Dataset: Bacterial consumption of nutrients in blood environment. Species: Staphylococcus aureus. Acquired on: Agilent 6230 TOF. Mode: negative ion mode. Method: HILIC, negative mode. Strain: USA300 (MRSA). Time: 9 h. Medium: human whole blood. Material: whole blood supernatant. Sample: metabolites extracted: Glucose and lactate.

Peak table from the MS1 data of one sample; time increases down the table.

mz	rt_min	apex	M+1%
378.031	0.76	3.2e4	-
231.008	0.76	3.1e4	-
503.281	0.76	2.8e4	-
473.001	0.76	2.7e4	-
214.003	0.76	2.4e4	-
373.939	0.76	2.2e4	-
79.957	0.76	2.2e4	-
471.240	0.76	2.2e4	-
433.062	0.76	2.1e4	-
57.976	0.76	2.0e4	-
348.954	0.76	1.9e4	-
246.004	0.76	1.9e4	-
479.282	0.76	1.7e4	-
345.972	0.76	1.6e4	-
286.932	0.76	1.6e4	-
462.089	0.76	1.6e4	40
491.277	0.76	1.5e4	49
276.000	0.76	1.5e4	-
489.266	0.76	1.4e4	-
206.994	0.76	1.1e4	-
484.080	0.76	1.1e4	-
435.025	0.76	1.1e4	-
413.199	0.76	1.1e4	-
399.193	0.76	1.1e4	-
434.081	0.76	1.1e4	-
469.226	0.76	1.1e4	-
260.022	0.76	1.1e4	-
832.079	0.76	1.0e4	-
507.273	0.76	9.5e3	-
453.227	0.76	9.4e3	-
316.040	0.76	9.3e3	-
444.073	0.76	8.0e3	-
406.063	0.76	7.6e3	-
481.292	0.76	6.6e3	-
316.720	0.76	6.4e3	-
549.194	0.76	6.3e3	-
515.152	0.76	6.2e3	-
371.184	0.77	2.3e4	24
700.282	0.77	1.4e4	42
633.322	0.77	1.1e4	-
232.008	0.77	1.0e4	-
557.184	0.77	9.8e3	-
270.747	0.77	9.5e3	-
314.723	0.77	9.4e3	-
275.165	0.77	7.6e3	-
499.993	0.77	7.2e3	-
563.199	0.77	6.6e3	-
509.291	0.77	6.4e3	-
547.181	0.79	2.0e4	48
1021.598	0.79	1.2e4	-
722.264	0.79	9.3e3	-
1038.002	0.79	8.5e3	-
200.813	0.79	7.9e3	-
716.278	0.79	7.8e3	-
546.309	0.79	7.0e3	-
193.088	0.79	6.7e3	-
532.293	0.79	6.2e3	-
341.034	0.81	2.7e4	-
440.017	0.81	2.2e4	-
529.258	0.81	1.2e4	42
445.894	0.81	7.8e3	-
299.769	0.81	7.8e3	-
443.897	0.81	6.2e3	-
210.962	0.82	2.4e4	-
423.075	0.82	1.2e4	-
497.298	0.82	1.1e4	-
421.078	0.82	1.1e4	-
251.056	0.82	1.1e4	-
194.913	0.82	1.0e4	-
534.248	0.82	9.3e3	-
177.899	0.82	8.0e3	-
417.066	0.82	6.1e3	-
157.008	0.82	6.0e3	-
495.300	0.84	2.7e4	-
384.066	0.84	2.4e4	-
143.911	0.84	2.3e4	-
252.884	0.84	2.3e4	-
781.401	0.84	1.3e4	60
243.908	0.84	1.2e4	-
301.767	0.84	1.2e4	-
779.401	0.84	1.1e4	-
236.887	0.84	9.9e3	-
179.896	0.84	9.6e3	-
116.954	0.84	9.5e3	-
303.763	0.84	9.3e3	-
615.445	0.84	8.7e3	-
255.876	0.84	8.2e3	-
202.000	0.84	7.6e3	-
413.071	0.84	7.2e3	-
1056.906	0.84	7.1e3	-
523.152	0.84	7.0e3	-
257.871	0.84	6.4e3	-
180.889	0.86	2.9e4	-
141.915	0.86	2.7e4	-
382.068	0.86	2.4e4	-
245.754	0.86	2.0e4	-
258.998	0.86	1.5e4	-
414.075	0.86	1.1e4	-
283.922	0.86	1.1e4	-
289.701	0.86	1.1e4	-
412.079	0.86	1.0e4	-
453.126	0.86	9.3e3	-
312.843	0.86	9.2e3	-
241.910	0.86	8.9e3	-
198.814	0.86	8.5e3	-
738.258	0.86	6.9e3	-
345.717	0.86	6.6e3	-
385.063	0.86	6.1e3	-
287.703	0.87	2.8e4	-
283.709	0.87	1.5e4	-
218.788	0.87	1.5e4	-
350.000	0.87	1.4e4	-
331.654	0.87	1.1e4	-
248.739	0.87	1.0e4	-
296.685	0.87	1.0e4	-
329.656	0.87	9.7e3	-
534.174	0.87	9.6e3	-
383.062	0.87	8.9e3	-
303.679	0.87	7.4e3	-
400.015	0.89	2.5e4	-
246.989	0.89	2.2e4	-
346.972	0.89	2.1e4	-
226.760	0.89	1.1e4	-
498.296	0.89	9.3e3	-
216.790	0.89	9.2e3	-
92.927	0.91	1.5e4	-
530.173	0.91	1.4e4	-
94.924	0.91	1.1e4	-
80.211	0.91	6.0e3	-
800.244	0.92	1.5e4	-
207.810	0.96	2.4e4	-
763.479	0.96	1.7e4	-
545.410	0.97	3.3e4	-
699.406	0.97	3.2e4	-
555.290	0.97	3.2e4	-
585.420	0.97	3.2e4	-
725.427	0.97	3.1e4	-
603.425	0.97	3.1e4	-
569.286	0.97	3.0e4	-
209.806	0.97	2.9e4	-
697.394	0.97	2.9e4	-
317.136	0.97	2.8e4	-
305.069	0.97	2.7e4	-
627.428	0.97	2.6e4	-
648.378	0.97	2.6e4	-
643.365	0.97	2.5e4	-
691.407	0.97	2.3e4	-
689.397	0.97	2.3e4	-
344.978	0.97	2.2e4	-
695.387	0.97	1.9e4	-
687.387	0.97	1.4e4	-
617.462	0.99	3.3e4	-
551.459	0.99	3.2e4	-
429.263	0.99	3.2e4	-
635.378	0.99	3.1e4	-
563.422	0.99	3.1e4	-
627.355	0.99	3.0e4	-
558.436	0.99	2.9e4	-
537.275	0.99	2.9e4	-
271.989	0.99	2.8e4	-
238.885	0.99	2.7e4	-
561.410	0.99	2.7e4	-
567.304	0.99	2.5e4	-
498.311	0.99	1.8e4	-
194.990	0.99	1.6e4	-
587.308	1.01	3.1e4	-
208.785	1.01	2.7e4	-
164.834	1.01	2.4e4	-
200.958	1.01	2.3e4	-
168.981	1.01	1.8e4	-
240.882	1.01	1.4e4	-
133.984	1.01	1.3e4	-
313.168	1.02	2.7e4	-
176.040	1.04	1.8e4	-
250.737	1.06	2.2e4	-
287.703	1.06	2.1e4	-
245.750	1.06	1.8e4	-
539.260	1.07	3.1e4	-
279.036	1.07	2.3e4	-
218.038	1.07	1.8e4	-
220.769	1.09	3.0e4	-
517.382	1.09	3.0e4	-
575.394	1.09	3.0e4	-
531.280	1.09	2.9e4	-
573.374	1.09	2.9e4	-
525.329	1.09	2.8e4	-
497.303	1.09	2.5e4	-
556.297	1.09	2.5e4	-
157.045	1.09	2.4e4	-
555.283	1.09	2.2e4	-
84.005	1.09	1.6e4	-
502.318	1.09	1.5e4	-
101.023	1.11	3.0e4	-
381.206	1.11	2.9e4	-
428.183	1.11	1.8e4	-
99.007	1.12	2.7e4	-
359.063	1.12	2.4e4	-
139.013	1.14	3.0e4	-
264.740	1.14	2.5e4	-
270.736	1.14	2.2e4	-
